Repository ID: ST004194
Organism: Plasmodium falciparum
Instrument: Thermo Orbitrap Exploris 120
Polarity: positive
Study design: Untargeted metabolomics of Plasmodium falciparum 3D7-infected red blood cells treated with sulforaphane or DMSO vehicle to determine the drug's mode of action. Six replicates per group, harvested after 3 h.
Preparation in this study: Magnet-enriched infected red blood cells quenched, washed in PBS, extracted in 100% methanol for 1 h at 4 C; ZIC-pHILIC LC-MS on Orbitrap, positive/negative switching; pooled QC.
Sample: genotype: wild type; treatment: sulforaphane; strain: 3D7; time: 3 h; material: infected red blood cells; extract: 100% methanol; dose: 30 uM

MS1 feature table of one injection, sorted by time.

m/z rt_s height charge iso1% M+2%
106.086 1126 3.7e5 - - -
74.096 1127 7.3e5 - - -
829.716 1129 3.5e5 - - -
818.709 1129 2.7e5 - - -
816.649 1129 2.6e5 - - -
112.087 1130 1.6e6 - - -
827.700 1130 3.2e5 - - -
801.685 1135 7.2e5 - - -
88.076 1138 1.2e6 - - -
151.032 1138 9.4e5 - - -
90.634 1139 3.7e5 - - -
151.032 1141 1.2e6 1 10 -
90.091 1145 2.2e6 - - -
90.634 1145 3.1e5 - - -
146.980 1146 1.6e6 - - -
340.273 1147 2.9e5 - - -
227.168 1149 4.1e5 - - -
90.634 1151 3.0e5 - - -
453.364 1151 7.2e5 - - -
100.112 1153 8.8e5 - - -
146.980 1154 1.9e6 - - -
146.980 1159 1.6e6 - - -
679.549 1159 4.8e5 1 43 -
166.089 1162 4.3e5 - - -
340.273 1162 3.4e5 - - -
90.634 1165 2.8e5 - - -
340.273 1167 3.6e5 2 46 -
90.091 1168 1.6e6 - - -
88.076 1168 9.4e5 - - -
679.550 1171 5.3e5 1 42 -
279.093 1172 4.1e5 1 31 -
146.980 1174 1.4e6 - - -
340.272 1176 3.3e5 - - -
88.076 1177 1.0e6 - - -
679.542 1177 3.2e5 - - -
90.634 1178 2.6e5 - - -
227.168 1180 4.7e5 - - -
340.246 1180 4.4e5 - - -
227.168 1184 4.5e5 - - -
74.096 1185 8.5e5 - - -
